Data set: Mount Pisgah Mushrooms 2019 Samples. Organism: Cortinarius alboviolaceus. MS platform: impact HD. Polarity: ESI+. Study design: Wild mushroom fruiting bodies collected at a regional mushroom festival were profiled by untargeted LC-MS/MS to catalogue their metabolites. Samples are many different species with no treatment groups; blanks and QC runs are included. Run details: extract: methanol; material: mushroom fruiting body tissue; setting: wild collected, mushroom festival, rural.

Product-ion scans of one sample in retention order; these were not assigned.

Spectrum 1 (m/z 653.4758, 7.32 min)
MZ 174.9756 INT 1
MZ 181.0658 INT 1
MZ 252.2535 INT 1
MZ 264.2528 INT 1
MZ 265.2348 INT 1
MZ 282.2661 INT 6
MZ 300.2804 INT 1
MZ 310.3009 INT 1
MZ 317.1980 INT 15
MZ 318.2022 INT 1
MZ 337.2611 INT 2
MZ 373.2255 INT 5
MZ 374.2299 INT 1
MZ 566.5618 INT 1
MZ 620.5931 INT 1
MZ 638.6155 INT 1
MZ 639.6155 INT 1
MZ 653.4759 INT 100

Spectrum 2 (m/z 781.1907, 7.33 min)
MZ 105.0425 INT 12
MZ 181.0605 INT 7
MZ 184.0535 INT 73
MZ 236.1327 INT 7
MZ 317.1981 INT 6
MZ 337.2690 INT 7
MZ 496.3548 INT 9
MZ 497.3654 INT 16
MZ 498.3768 INT 12
MZ 499.3860 INT 6
MZ 557.2652 INT 10
MZ 599.4971 INT 7
MZ 695.5341 INT 6
MZ 759.6021 INT 45
MZ 760.6016 INT 28
MZ 777.5604 INT 7
MZ 779.5129 INT 6
MZ 781.1915 INT 100

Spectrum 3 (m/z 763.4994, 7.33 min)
MZ 163.9860 INT 3
MZ 184.0532 INT 4
MZ 236.1339 INT 3
MZ 337.2614 INT 2
MZ 455.2588 INT 1
MZ 483.2560 INT 10
MZ 484.2675 INT 2
MZ 498.3733 INT 7
MZ 499.3849 INT 3
MZ 535.2865 INT 13
MZ 536.2922 INT 4
MZ 587.4670 INT 4
MZ 613.4770 INT 2
MZ 760.4968 INT 1
MZ 760.6094 INT 17
MZ 761.4813 INT 1
MZ 761.6104 INT 9
MZ 763.4997 INT 100

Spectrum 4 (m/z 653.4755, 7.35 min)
MZ 164.0591 INT 2
MZ 174.9739 INT 3
MZ 264.2529 INT 3
MZ 265.2420 INT 2
MZ 282.2657 INT 9
MZ 283.2686 INT 3
MZ 299.2926 INT 2
MZ 300.2761 INT 5
MZ 310.2989 INT 6
MZ 317.1997 INT 21
MZ 318.2004 INT 2
MZ 337.2660 INT 3
MZ 373.2287 INT 4
MZ 374.2293 INT 3
MZ 565.5665 INT 3
MZ 638.6064 INT 7
MZ 639.6163 INT 3
MZ 653.4753 INT 100

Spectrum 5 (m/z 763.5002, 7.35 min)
MZ 163.9883 INT 9
MZ 184.0542 INT 10
MZ 236.1334 INT 15
MZ 237.1387 INT 6
MZ 337.2629 INT 7
MZ 480.3629 INT 12
MZ 481.3676 INT 6
MZ 498.3773 INT 48
MZ 499.3751 INT 16
MZ 500.3837 INT 6
MZ 535.2856 INT 11
MZ 575.5038 INT 9
MZ 601.5089 INT 5
MZ 760.4901 INT 7
MZ 760.6145 INT 100
MZ 761.5379 INT 10
MZ 761.6163 INT 56
MZ 763.5005 INT 77

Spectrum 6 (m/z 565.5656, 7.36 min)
MZ 281.2819 INT 19
MZ 282.2666 INT 99
MZ 283.2694 INT 25
MZ 299.2940 INT 33
MZ 300.3013 INT 7
MZ 309.3161 INT 19
MZ 310.3002 INT 100
MZ 311.3004 INT 28
MZ 327.3264 INT 24
MZ 328.3289 INT 5
MZ 565.5641 INT 12

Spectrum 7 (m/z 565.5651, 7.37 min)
MZ 281.2816 INT 16
MZ 282.2668 INT 97
MZ 283.2700 INT 23
MZ 299.2926 INT 21
MZ 300.2991 INT 6
MZ 309.3148 INT 17
MZ 310.2991 INT 100
MZ 311.3037 INT 18
MZ 327.3269 INT 20
MZ 328.3298 INT 4
MZ 565.5638 INT 9

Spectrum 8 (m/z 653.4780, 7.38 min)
MZ 174.9779 INT 3
MZ 252.2560 INT 3
MZ 264.2542 INT 4
MZ 265.2393 INT 3
MZ 282.2694 INT 17
MZ 299.2952 INT 4
MZ 300.2774 INT 4
MZ 309.3140 INT 3
MZ 310.2996 INT 7
MZ 317.1979 INT 16
MZ 318.2022 INT 7
MZ 319.2143 INT 4
MZ 327.3231 INT 6
MZ 373.2264 INT 4
MZ 565.5659 INT 3
MZ 638.6065 INT 8
MZ 639.6086 INT 4
MZ 653.4756 INT 100

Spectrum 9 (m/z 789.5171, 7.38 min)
MZ 162.0316 INT 8
MZ 174.9753 INT 7
MZ 176.0447 INT 5
MZ 181.0302 INT 6
MZ 184.0529 INT 34
MZ 195.0861 INT 4
MZ 200.0377 INT 5
MZ 509.2673 INT 15
MZ 535.2922 INT 8
MZ 599.5020 INT 13
MZ 600.5032 INT 9
MZ 786.5092 INT 6
MZ 786.6115 INT 7
MZ 787.4118 INT 5
MZ 787.5601 INT 9
MZ 787.6250 INT 10
MZ 787.6962 INT 6
MZ 789.5160 INT 100

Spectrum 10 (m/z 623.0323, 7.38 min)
MZ 281.2837 INT 7
MZ 282.2655 INT 24
MZ 310.3012 INT 31
MZ 327.3237 INT 9
MZ 331.9448 INT 12
MZ 352.9386 INT 8
MZ 393.9651 INT 22
MZ 413.9667 INT 15
MZ 415.9712 INT 10
MZ 455.9777 INT 13
MZ 457.9799 INT 8
MZ 475.9873 INT 19
MZ 477.9855 INT 34
MZ 540.0026 INT 94
MZ 541.0087 INT 12
MZ 558.0159 INT 28
MZ 565.5679 INT 12
MZ 623.0312 INT 100

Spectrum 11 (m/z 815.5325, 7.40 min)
MZ 118.0614 INT 1
MZ 184.0561 INT 1
MZ 337.2632 INT 3
MZ 338.2669 INT 2
MZ 359.2468 INT 1
MZ 437.1874 INT 1
MZ 491.2925 INT 1
MZ 507.2941 INT 1
MZ 535.2863 INT 16
MZ 536.2916 INT 4
MZ 587.5439 INT 2
MZ 588.5553 INT 1
MZ 639.4963 INT 4
MZ 640.5018 INT 2
MZ 671.5999 INT 1
MZ 681.5042 INT 1
MZ 813.5953 INT 1
MZ 815.5320 INT 100

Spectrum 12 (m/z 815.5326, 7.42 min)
MZ 337.2654 INT 2
MZ 338.2686 INT 1
MZ 491.2937 INT 1
MZ 507.2934 INT 2
MZ 535.2867 INT 18
MZ 536.2896 INT 5
MZ 537.2874 INT 1
MZ 639.4966 INT 5
MZ 640.4973 INT 2
MZ 681.5081 INT 1
MZ 815.5327 INT 100

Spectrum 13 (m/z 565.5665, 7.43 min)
MZ 281.2842 INT 18
MZ 282.2668 INT 100
MZ 283.2694 INT 20
MZ 299.2944 INT 21
MZ 300.2974 INT 5
MZ 309.3144 INT 18
MZ 310.2999 INT 89
MZ 311.3039 INT 18
MZ 327.3262 INT 22
MZ 328.3305 INT 6
MZ 565.5683 INT 7

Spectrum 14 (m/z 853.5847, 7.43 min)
MZ 149.1095 INT 4
MZ 261.2072 INT 7
MZ 263.2238 INT 8
MZ 335.2482 INT 9
MZ 337.2634 INT 100
MZ 338.2676 INT 19
MZ 339.2771 INT 15
MZ 599.5015 INT 22
MZ 600.5101 INT 10
MZ 617.5114 INT 18
MZ 618.5214 INT 8

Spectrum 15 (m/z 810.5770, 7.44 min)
MZ 184.0530 INT 5
MZ 245.2130 INT 5
MZ 263.2228 INT 8
MZ 337.2637 INT 100
MZ 338.2681 INT 34
MZ 339.2750 INT 7
MZ 359.2575 INT 6
MZ 513.3096 INT 4
MZ 535.2884 INT 39
MZ 536.2858 INT 5
MZ 599.5026 INT 21
MZ 600.5090 INT 9
MZ 617.5167 INT 10
MZ 618.5139 INT 4
MZ 639.4965 INT 18
MZ 807.5763 INT 6
MZ 808.5754 INT 5

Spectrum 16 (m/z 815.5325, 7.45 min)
MZ 105.0407 INT 2
MZ 132.0780 INT 2
MZ 176.0464 INT 3
MZ 184.0528 INT 4
MZ 337.2641 INT 5
MZ 338.2666 INT 3
MZ 359.2469 INT 2
MZ 365.0964 INT 3
MZ 437.1701 INT 2
MZ 507.2901 INT 2
MZ 508.2830 INT 2
MZ 535.2843 INT 18
MZ 536.2866 INT 7
MZ 587.5437 INT 3
MZ 599.5066 INT 2
MZ 639.4884 INT 4
MZ 813.6271 INT 3
MZ 815.5323 INT 100

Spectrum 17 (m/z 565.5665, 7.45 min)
MZ 281.2836 INT 15
MZ 282.2669 INT 100
MZ 283.2688 INT 26
MZ 299.2927 INT 24
MZ 300.2967 INT 7
MZ 309.3146 INT 17
MZ 310.2999 INT 82
MZ 311.3048 INT 19
MZ 327.3277 INT 21
MZ 328.3320 INT 5
MZ 565.5652 INT 11

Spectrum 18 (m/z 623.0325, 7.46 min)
MZ 281.2839 INT 6
MZ 282.2656 INT 17
MZ 289.9283 INT 7
MZ 290.9156 INT 6
MZ 329.9429 INT 6
MZ 331.9460 INT 9
MZ 351.9535 INT 8
MZ 393.9613 INT 18
MZ 413.9698 INT 11
MZ 415.9713 INT 6
MZ 455.9856 INT 19
MZ 475.9921 INT 20
MZ 477.9831 INT 23
MZ 540.0067 INT 74
MZ 541.0083 INT 6
MZ 558.0129 INT 22
MZ 621.3371 INT 6
MZ 623.0309 INT 100

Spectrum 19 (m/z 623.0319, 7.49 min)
MZ 291.9275 INT 5
MZ 310.2982 INT 9
MZ 311.9386 INT 5
MZ 331.9399 INT 8
MZ 393.9623 INT 16
MZ 413.9666 INT 12
MZ 415.9712 INT 14
MZ 455.9893 INT 13
MZ 457.9851 INT 6
MZ 475.9921 INT 17
MZ 477.9832 INT 22
MZ 540.0052 INT 86
MZ 541.0109 INT 14
MZ 558.0140 INT 23
MZ 565.5668 INT 6
MZ 621.3309 INT 9
MZ 621.4164 INT 8
MZ 623.0323 INT 100

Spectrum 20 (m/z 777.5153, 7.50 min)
MZ 137.0330 INT 3
MZ 184.0530 INT 11
MZ 236.1341 INT 5
MZ 300.2507 INT 2
MZ 497.2678 INT 7
MZ 498.2760 INT 3
MZ 498.3751 INT 7
MZ 499.3765 INT 3
MZ 512.3562 INT 6
MZ 513.3656 INT 3
MZ 535.2880 INT 11
MZ 536.2888 INT 5
MZ 601.4727 INT 4
MZ 758.5975 INT 14
MZ 759.6021 INT 8
MZ 774.5917 INT 21
MZ 775.5932 INT 15
MZ 777.5161 INT 100

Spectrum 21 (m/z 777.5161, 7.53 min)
MZ 123.0155 INT 2
MZ 184.0537 INT 8
MZ 236.1338 INT 5
MZ 263.2209 INT 2
MZ 365.0999 INT 2
MZ 497.2695 INT 5
MZ 498.2725 INT 3
MZ 498.3730 INT 4
MZ 512.3599 INT 3
MZ 535.2843 INT 13
MZ 536.2899 INT 4
MZ 601.4803 INT 3
MZ 602.4844 INT 2
MZ 758.5964 INT 11
MZ 759.6016 INT 5
MZ 774.5901 INT 26
MZ 775.5947 INT 18
MZ 777.5137 INT 100

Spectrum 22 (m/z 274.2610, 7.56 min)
MZ 88.0481 INT 12
MZ 102.0620 INT 4
MZ 106.0574 INT 6
MZ 107.0618 INT 3
MZ 117.0435 INT 5
MZ 124.0630 INT 3
MZ 191.0651 INT 7
MZ 218.0924 INT 4
MZ 230.1236 INT 4
MZ 230.2296 INT 5
MZ 233.1183 INT 3
MZ 254.2359 INT 4
MZ 256.2502 INT 13
MZ 257.2527 INT 4
MZ 274.2604 INT 100

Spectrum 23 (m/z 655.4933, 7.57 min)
MZ 86.0669 INT 4
MZ 151.0311 INT 3
MZ 174.9786 INT 6
MZ 176.0457 INT 4
MZ 190.0249 INT 4
MZ 195.0786 INT 4
MZ 209.0598 INT 4
MZ 282.2646 INT 9
MZ 310.3010 INT 5
MZ 317.1972 INT 4
MZ 319.2169 INT 12
MZ 323.1021 INT 4
MZ 561.4928 INT 4
MZ 565.5671 INT 4
MZ 653.2990 INT 3
MZ 653.3931 INT 4
MZ 653.4772 INT 5
MZ 655.4939 INT 100

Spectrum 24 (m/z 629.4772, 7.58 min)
MZ 80.9158 INT 2
MZ 123.0190 INT 3
MZ 163.0909 INT 2
MZ 174.9750 INT 3
MZ 176.0440 INT 2
MZ 255.1047 INT 3
MZ 282.2664 INT 4
MZ 283.2682 INT 2
MZ 299.2870 INT 2
MZ 310.2958 INT 2
MZ 317.1973 INT 15
MZ 318.2041 INT 3
MZ 373.2268 INT 5
MZ 565.5618 INT 2
MZ 627.3365 INT 3
MZ 627.5267 INT 8
MZ 627.6061 INT 2
MZ 629.4761 INT 100

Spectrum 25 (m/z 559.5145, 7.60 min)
MZ 133.9937 INT 2
MZ 138.0400 INT 2
MZ 162.0276 INT 3
MZ 175.0125 INT 3
MZ 176.0449 INT 2
MZ 179.0852 INT 2
MZ 181.0607 INT 2
MZ 277.1279 INT 2
MZ 283.0947 INT 2
MZ 311.1341 INT 3
MZ 311.1757 INT 3
MZ 499.2702 INT 2
MZ 501.2485 INT 2
MZ 501.4620 INT 3
MZ 557.2661 INT 3
MZ 557.4175 INT 2
MZ 557.4875 INT 22
MZ 559.5157 INT 100

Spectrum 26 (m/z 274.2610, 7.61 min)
MZ 88.0470 INT 8
MZ 102.0642 INT 8
MZ 106.0573 INT 5
MZ 191.0677 INT 7
MZ 204.1250 INT 3
MZ 230.1169 INT 4
MZ 252.0398 INT 3
MZ 254.2350 INT 6
MZ 256.2481 INT 16
MZ 257.2536 INT 6
MZ 274.2606 INT 100

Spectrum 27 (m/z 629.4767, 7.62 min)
MZ 95.0602 INT 2
MZ 107.9405 INT 2
MZ 158.9395 INT 2
MZ 162.0302 INT 2
MZ 174.9779 INT 2
MZ 184.8679 INT 3
MZ 195.0814 INT 2
MZ 299.2894 INT 3
MZ 310.3011 INT 6
MZ 311.1324 INT 3
MZ 313.2600 INT 6
MZ 317.1999 INT 27
MZ 327.3332 INT 3
MZ 365.0957 INT 4
MZ 373.2263 INT 9
MZ 566.5596 INT 3
MZ 627.5282 INT 8
MZ 629.4774 INT 100

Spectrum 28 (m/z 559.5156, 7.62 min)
MZ 105.0418 INT 2
MZ 123.0148 INT 5
MZ 162.0252 INT 3
MZ 174.9789 INT 3
MZ 179.0483 INT 2
MZ 192.9872 INT 2
MZ 195.0803 INT 2
MZ 223.0727 INT 2
MZ 235.1228 INT 2
MZ 253.1244 INT 2
MZ 353.1587 INT 2
MZ 427.2129 INT 2
MZ 459.3412 INT 2
MZ 501.4699 INT 3
MZ 557.2902 INT 3
MZ 557.4260 INT 2
MZ 557.4844 INT 24
MZ 559.5142 INT 100

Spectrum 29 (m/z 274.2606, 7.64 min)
MZ 88.0466 INT 12
MZ 91.0257 INT 4
MZ 102.0650 INT 6
MZ 105.0409 INT 4
MZ 106.0588 INT 17
MZ 189.0871 INT 3
MZ 191.0646 INT 6
MZ 192.0724 INT 3
MZ 203.0677 INT 4
MZ 231.2444 INT 4
MZ 254.2371 INT 4
MZ 256.2491 INT 18
MZ 257.2514 INT 3
MZ 274.2612 INT 100

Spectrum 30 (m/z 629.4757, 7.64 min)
MZ 123.0151 INT 4
MZ 174.9799 INT 5
MZ 195.0740 INT 4
MZ 196.0864 INT 3
MZ 200.9542 INT 3
MZ 235.1153 INT 3
MZ 281.2825 INT 4
MZ 299.2963 INT 5
MZ 309.3172 INT 5
MZ 310.2970 INT 3
MZ 317.1995 INT 13
MZ 318.2047 INT 5
MZ 327.3248 INT 6
MZ 365.0934 INT 3
MZ 461.2064 INT 3
MZ 585.5222 INT 3
MZ 627.5241 INT 9
MZ 629.4756 INT 100
